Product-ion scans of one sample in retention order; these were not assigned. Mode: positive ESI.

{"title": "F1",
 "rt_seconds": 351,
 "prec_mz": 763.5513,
 "peakList": {"184.0739": 26, "185.0761": 5, "666.4866": 5, "687.5771": 3, "703.5717": 18, "703.9984": 3, "704.5742": 16, "705.5818": 100, "725.5594": 17, "733.5377": 13}}

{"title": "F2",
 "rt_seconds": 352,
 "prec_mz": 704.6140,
 "peakList": {"86.0975": 2, "125.0000": 3, "184.0739": 100, "185.0768": 27, "686.5685": 6, "702.3224": 4}}

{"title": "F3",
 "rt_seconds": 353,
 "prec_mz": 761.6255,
 "peakList": {"184.0727": 29, "685.5709": 1, "703.5751": 100}}

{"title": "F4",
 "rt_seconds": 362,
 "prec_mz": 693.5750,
 "peakList": {"59.0636": 7, "325.1265": 7, "369.3503": 11, "370.3588": 7, "383.3301": 3, "628.2880": 4, "633.4105": 5, "657.4978": 4, "657.5232": 3, "693.5703": 100}}

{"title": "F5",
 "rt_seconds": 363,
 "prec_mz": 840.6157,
 "peakList": {"184.0726": 37, "369.3538": 5, "605.4789": 3, "727.5538": 4, "780.5400": 3, "782.5707": 64, "805.5791": 6, "808.5974": 13, "822.6131": 100, "823.5804": 3}}

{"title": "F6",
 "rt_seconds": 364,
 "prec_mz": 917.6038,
 "peakList": {"219.1742": 20, "346.1770": 3, "362.1726": 4, "525.2841": 4, "564.3407": 10, "581.3472": 3, "742.4370": 3, "743.4523": 9, "799.5106": 37, "917.5997": 100}}

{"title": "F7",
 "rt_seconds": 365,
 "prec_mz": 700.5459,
 "peakList": {"291.2148": 9, "309.2253": 15, "339.2910": 100, "383.3314": 11, "384.3344": 13, "647.5087": 17, "665.5135": 86, "682.5303": 13, "682.5647": 9, "683.4754": 76}}

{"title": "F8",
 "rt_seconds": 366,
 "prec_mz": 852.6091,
 "peakList": {"184.0735": 5, "355.0694": 5, "356.0772": 4, "357.0663": 6, "371.1025": 5, "792.5263": 9, "794.5663": 7, "817.2131": 3, "834.5972": 15, "852.6147": 100}}

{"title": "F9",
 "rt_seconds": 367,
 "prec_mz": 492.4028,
 "peakList": {"60.0834": 3, "100.1100": 2, "102.1274": 100, "251.0484": 10, "269.1518": 2, "307.1108": 19, "363.1718": 46, "419.2346": 19, "475.2947": 39, "492.4016": 29}}

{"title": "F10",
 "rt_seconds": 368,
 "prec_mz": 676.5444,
 "peakList": {"307.1137": 5, "313.2783": 15, "339.2886": 37, "359.2569": 5, "369.3479": 7, "616.1998": 9, "623.4984": 27, "641.5093": 100, "659.5042": 5, "676.5491": 29}}

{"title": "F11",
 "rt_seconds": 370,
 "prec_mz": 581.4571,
 "peakList": {"57.0733": 2, "249.1866": 3, "277.1813": 4, "369.3503": 3, "463.4167": 14, "519.4749": 76, "529.4561": 8, "547.4705": 34, "564.4996": 100, "581.4523": 2}}

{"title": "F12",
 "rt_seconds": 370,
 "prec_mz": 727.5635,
 "peakList": {"184.0730": 14, "337.1110": 3, "369.3493": 3, "370.3570": 3, "548.4099": 3, "668.5034": 14, "709.5490": 3, "717.5773": 2, "717.5944": 6, "727.5673": 100}}

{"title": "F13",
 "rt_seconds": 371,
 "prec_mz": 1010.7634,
 "peakList": {"740.5583": 16, "783.5713": 11, "807.5919": 22, "857.6040": 12, "932.7054": 12, "939.7133": 48, "939.7491": 23, "957.6999": 38, "957.7219": 21, "1010.7633": 100}}

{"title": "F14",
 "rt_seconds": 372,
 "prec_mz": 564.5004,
 "peakList": {"57.0729": 4, "165.1280": 20, "249.1863": 3, "277.1888": 21, "463.3959": 4, "463.4232": 60, "473.4069": 9, "519.4752": 100, "547.4792": 51}}

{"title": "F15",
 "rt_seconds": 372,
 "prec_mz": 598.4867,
 "peakList": {"161.1317": 3, "189.1689": 2, "212.1269": 6, "229.1930": 3, "273.2554": 2, "369.3519": 100, "397.3835": 9, "580.4658": 12, "581.4539": 4, "581.4857": 3}}

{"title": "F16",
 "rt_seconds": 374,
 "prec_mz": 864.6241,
 "peakList": {"184.0731": 12, "526.3412": 2, "608.3188": 1, "804.5394": 3, "805.5370": 1, "806.5689": 100, "829.6349": 2, "846.6382": 13, "847.6063": 3, "864.6298": 50}}

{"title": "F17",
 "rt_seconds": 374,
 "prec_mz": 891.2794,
 "peakList": {"184.0726": 16, "219.1750": 41, "759.5849": 12, "799.5201": 18, "832.5887": 32, "833.5806": 48, "833.6035": 19, "874.4942": 20, "874.5867": 25, "891.2774": 100}}

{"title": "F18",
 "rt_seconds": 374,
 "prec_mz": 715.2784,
 "peakList": {"184.0714": 42, "347.1844": 32, "368.3344": 33, "369.3449": 37, "369.3572": 100, "383.3274": 68, "574.5454": 14, "697.5231": 92}}

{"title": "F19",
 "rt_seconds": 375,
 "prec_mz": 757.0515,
 "peakList": {"184.0741": 14, "369.3524": 6, "478.3327": 5, "502.3215": 3, "502.3423": 3, "575.5063": 4, "628.9323": 3, "696.4675": 2, "727.5077": 2, "757.0522": 100}}

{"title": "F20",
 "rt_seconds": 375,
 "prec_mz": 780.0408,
 "peakList": {"184.0733": 48, "185.0766": 5, "597.4862": 3, "721.4788": 3, "758.5699": 74, "759.5720": 100, "760.5750": 36, "780.0488": 2}}

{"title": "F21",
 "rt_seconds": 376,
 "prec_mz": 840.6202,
 "peakList": {"184.0732": 12, "782.5699": 100, "808.5842": 2, "822.6315": 2, "840.6187": 32}}

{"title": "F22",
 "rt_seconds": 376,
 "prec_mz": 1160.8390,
 "peakList": {"184.0733": 12, "758.5724": 82, "759.5728": 30, "780.5497": 60, "781.5582": 35, "782.5718": 67, "783.5765": 14, "804.5497": 33, "805.5585": 19, "1160.8416": 100}}

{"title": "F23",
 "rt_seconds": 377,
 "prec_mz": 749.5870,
 "peakList": {"184.0729": 26, "185.0757": 4, "502.3284": 4, "681.5001": 3, "717.5833": 3, "718.6066": 4, "722.5571": 3, "739.5746": 11, "740.5814": 7, "749.5847": 100}}

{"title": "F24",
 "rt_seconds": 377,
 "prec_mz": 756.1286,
 "peakList": {"159.1134": 8, "184.0755": 100, "299.2168": 6, "333.2086": 6, "367.3347": 13, "369.3554": 45, "370.3566": 42, "720.5784": 54, "735.5540": 46}}

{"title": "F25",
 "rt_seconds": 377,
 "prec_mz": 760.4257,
 "peakList": {"86.0976": 2, "124.9998": 5, "184.0734": 100, "185.0762": 50, "186.0779": 23, "758.1340": 12, "758.5680": 2}}

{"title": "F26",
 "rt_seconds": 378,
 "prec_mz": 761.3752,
 "peakList": {"124.9998": 2, "184.0735": 100, "185.0763": 41, "186.0777": 30, "187.0810": 4, "758.5692": 3, "759.1372": 5}}

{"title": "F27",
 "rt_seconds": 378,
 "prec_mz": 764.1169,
 "peakList": {"184.0733": 3, "186.0781": 1, "253.2522": 2, "340.2866": 2, "579.5326": 100, "581.5076": 1, "623.4930": 1}}

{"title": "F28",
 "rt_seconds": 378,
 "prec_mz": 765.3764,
 "peakList": {"253.2531": 1, "341.2895": 1, "576.5052": 1, "579.5344": 57, "580.5375": 100, "748.5494": 6}}

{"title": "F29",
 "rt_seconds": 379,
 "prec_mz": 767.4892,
 "peakList": {"184.0737": 21, "185.0768": 1, "756.1362": 1, "758.5690": 100, "759.5731": 54, "760.5747": 1}}

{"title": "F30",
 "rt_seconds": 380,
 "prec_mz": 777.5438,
 "peakList": {"184.0736": 2, "478.3299": 10, "502.3282": 14, "575.5049": 5, "637.4178": 1, "649.4207": 5, "758.5725": 3, "759.5685": 6, "760.5735": 3, "777.5432": 100}}

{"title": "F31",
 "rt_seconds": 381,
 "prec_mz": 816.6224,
 "peakList": {"184.0734": 12, "758.5682": 100, "816.6210": 20}}

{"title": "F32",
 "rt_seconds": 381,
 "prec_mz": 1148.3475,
 "peakList": {"184.0730": 5, "579.5313": 4, "597.4818": 2, "746.5740": 3, "758.5630": 100, "759.5690": 15, "780.5484": 51, "781.5407": 2, "784.5822": 8, "1148.3361": 38}}

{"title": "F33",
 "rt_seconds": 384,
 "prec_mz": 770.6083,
 "peakList": {"184.0741": 3, "369.3522": 15, "579.5355": 16, "580.5381": 21, "581.5416": 100, "717.5461": 2, "735.5563": 3, "753.5543": 12, "758.5728": 2, "759.5725": 2}}

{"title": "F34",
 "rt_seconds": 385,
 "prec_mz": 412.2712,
 "peakList": {"88.1165": 6, "163.0151": 7, "319.1945": 100, "320.2003": 46, "321.2104": 21, "322.2121": 12, "337.2065": 22, "339.2208": 13, "395.3871": 17, "412.2727": 61}}

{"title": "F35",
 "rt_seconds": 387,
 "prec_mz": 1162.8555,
 "peakList": {"184.0724": 10, "758.5718": 48, "759.5677": 23, "781.5544": 11, "782.5699": 12, "784.5852": 100, "785.5861": 22, "786.6016": 11, "806.5729": 11, "1162.8480": 65}}

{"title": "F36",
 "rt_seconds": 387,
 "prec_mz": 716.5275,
 "peakList": {"175.1502": 2, "184.0740": 23, "369.3510": 10, "383.3300": 2, "384.3329": 2, "575.5042": 100, "601.5142": 1, "684.4962": 2, "698.5710": 4, "699.5067": 2}}

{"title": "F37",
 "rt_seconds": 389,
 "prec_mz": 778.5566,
 "peakList": {"184.0735": 3, "357.2094": 2, "369.3506": 14, "579.5336": 40, "683.4875": 1, "725.5591": 2, "743.5743": 6, "758.5571": 1, "761.5879": 4, "778.5671": 100}}

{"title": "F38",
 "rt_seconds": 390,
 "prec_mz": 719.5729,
 "peakList": {"147.1164": 1, "161.1326": 1, "184.0735": 11, "185.0759": 3, "315.1952": 1, "333.2047": 1, "351.2149": 3, "369.3521": 17, "701.5442": 1, "719.5749": 100}}

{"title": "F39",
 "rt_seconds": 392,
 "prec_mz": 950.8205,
 "peakList": {"597.4869": 2, "599.5042": 21, "601.5220": 3, "605.4789": 2, "617.5104": 7, "861.7333": 3, "879.7452": 100, "897.7463": 7, "915.7649": 11, "933.7725": 56}}

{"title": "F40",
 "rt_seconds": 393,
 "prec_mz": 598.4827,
 "peakList": {"147.1162": 1, "149.1307": 1, "161.1305": 2, "170.0824": 3, "175.1478": 1, "230.1396": 2, "369.3514": 24, "538.4257": 26, "580.4705": 1, "598.4792": 100}}

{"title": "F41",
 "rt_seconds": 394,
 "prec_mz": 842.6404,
 "peakList": {"184.0731": 11, "769.4059": 1, "784.5822": 100, "807.6096": 1, "824.6498": 2, "825.4705": 2, "842.6354": 39}}

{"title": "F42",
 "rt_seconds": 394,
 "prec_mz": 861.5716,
 "peakList": {"184.0741": 20, "219.1735": 81, "362.1728": 12, "564.3422": 22, "581.3433": 11, "632.3338": 14, "686.3848": 12, "743.4526": 21, "798.5032": 17, "799.5145": 100}}

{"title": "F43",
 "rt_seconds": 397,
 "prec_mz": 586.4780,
 "peakList": {"147.1175": 3, "161.1305": 3, "201.1096": 3, "243.2092": 3, "369.3510": 100, "370.3571": 5, "371.3581": 5, "397.3809": 15, "569.4614": 13, "586.4717": 32}}

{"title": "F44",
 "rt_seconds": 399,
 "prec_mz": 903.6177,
 "peakList": {"219.1735": 59, "468.2122": 13, "519.1987": 14, "524.2735": 48, "575.2633": 17, "631.3233": 41, "687.3851": 21, "742.4412": 12, "743.4511": 20, "903.6222": 100}}

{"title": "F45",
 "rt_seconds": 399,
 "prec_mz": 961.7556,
 "peakList": {"615.4932": 4, "616.5002": 5, "632.4891": 6, "644.4570": 8, "734.5682": 5, "802.5820": 6, "890.6940": 10, "908.7033": 25, "926.7042": 20, "961.7426": 100}}

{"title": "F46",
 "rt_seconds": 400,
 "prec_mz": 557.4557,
 "peakList": {"81.0710": 2, "95.0849": 4, "147.1114": 3, "247.2442": 8, "312.7366": 5, "369.3506": 100, "370.3494": 10, "372.2313": 5, "385.3663": 5, "557.4486": 80}}

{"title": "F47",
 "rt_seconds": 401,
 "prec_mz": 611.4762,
 "peakList": {"59.0624": 54, "299.2772": 36, "355.0722": 73, "356.0690": 88, "370.3385": 40, "370.3670": 10, "611.4853": 100}}

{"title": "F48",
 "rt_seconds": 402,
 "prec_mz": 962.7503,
 "peakList": {"533.4207": 4, "615.4970": 8, "627.4648": 4, "787.6169": 4, "793.6420": 5, "827.6301": 7, "891.7054": 10, "909.7177": 27, "927.7358": 11, "962.7564": 100}}

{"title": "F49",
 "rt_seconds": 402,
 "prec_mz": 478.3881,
 "peakList": {"88.0778": 3, "88.1132": 100, "327.2256": 2, "373.2461": 6, "448.2836": 8, "461.2871": 12, "461.3250": 4, "478.3939": 63}}

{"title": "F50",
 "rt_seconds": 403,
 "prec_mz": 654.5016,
 "peakList": {"161.1336": 8, "243.2173": 5, "287.2781": 9, "369.3511": 100, "370.3556": 10, "525.1833": 16, "619.5231": 6, "619.5434": 7, "637.3034": 16, "654.5026": 28}}

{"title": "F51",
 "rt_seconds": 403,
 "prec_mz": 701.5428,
 "peakList": {"184.0731": 3, "337.2738": 3, "367.3378": 3, "369.3517": 15, "370.3624": 7, "383.3312": 100, "538.4802": 4, "666.4896": 3, "683.5178": 3, "701.5507": 81}}

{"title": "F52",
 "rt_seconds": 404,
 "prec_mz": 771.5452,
 "peakList": {"184.0729": 38, "369.3514": 37, "370.3533": 53, "504.3437": 7, "599.4991": 9, "723.4916": 13, "736.5589": 7, "760.5834": 100, "761.5845": 13, "762.5872": 8}}

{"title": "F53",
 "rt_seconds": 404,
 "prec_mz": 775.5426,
 "peakList": {"184.0736": 67, "185.0766": 12, "186.0774": 8, "407.1972": 13, "760.5845": 100, "761.5852": 56, "766.5922": 7, "768.5961": 7, "772.5842": 89, "773.5897": 54}}

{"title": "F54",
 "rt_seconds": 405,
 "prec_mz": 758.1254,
 "peakList": {"184.0728": 100, "335.2267": 5, "336.2210": 4, "369.3500": 14, "370.3535": 23, "371.3565": 3, "704.5633": 3, "704.6041": 3, "739.6086": 4, "744.5933": 3}}

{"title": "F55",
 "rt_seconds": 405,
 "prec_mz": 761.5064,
 "peakList": {"86.0980": 2, "124.9999": 5, "184.0736": 100, "185.0764": 38, "497.3443": 2, "759.1426": 14}}

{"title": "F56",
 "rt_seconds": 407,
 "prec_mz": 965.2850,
 "peakList": {"59.0638": 5, "184.0738": 8, "760.5819": 11, "761.5854": 11, "762.5975": 5, "763.5836": 4, "834.5898": 14, "893.7057": 3, "911.7358": 3, "965.2921": 100}}

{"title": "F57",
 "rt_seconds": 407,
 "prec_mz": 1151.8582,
 "peakList": {"184.0737": 5, "599.5015": 1, "759.5464": 2, "760.5836": 54, "761.5814": 100, "762.5879": 2, "782.5673": 25, "783.5696": 14, "786.5975": 2, "1151.8608": 42}}

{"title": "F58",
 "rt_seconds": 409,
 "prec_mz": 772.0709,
 "peakList": {"184.0727": 100, "185.0766": 9, "369.3515": 62, "370.3546": 45, "371.3568": 7, "723.4958": 8, "724.5011": 9, "760.5807": 51, "761.5897": 47, "772.0717": 31}}

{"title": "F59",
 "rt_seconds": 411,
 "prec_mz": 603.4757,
 "peakList": {"235.1306": 3, "369.3499": 41, "370.3570": 13, "418.2538": 11, "474.3144": 22, "522.5183": 3, "530.3789": 29, "585.4830": 5, "586.4400": 100, "586.5210": 5}}

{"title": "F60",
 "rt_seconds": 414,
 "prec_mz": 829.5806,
 "peakList": {"184.0731": 13, "369.3491": 4, "370.3546": 2, "506.3604": 10, "526.3317": 7, "627.5363": 3, "687.4303": 2, "810.5964": 16, "812.6097": 3, "829.5754": 100}}

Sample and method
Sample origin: Rattus norvegicus
Run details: treatment: ad libitum feeding; feeding state: Fast; method: reversed phase LC-QTOF; material: plasma; genotype: high capacity runner; time: 52 weeks of diet
Dataset: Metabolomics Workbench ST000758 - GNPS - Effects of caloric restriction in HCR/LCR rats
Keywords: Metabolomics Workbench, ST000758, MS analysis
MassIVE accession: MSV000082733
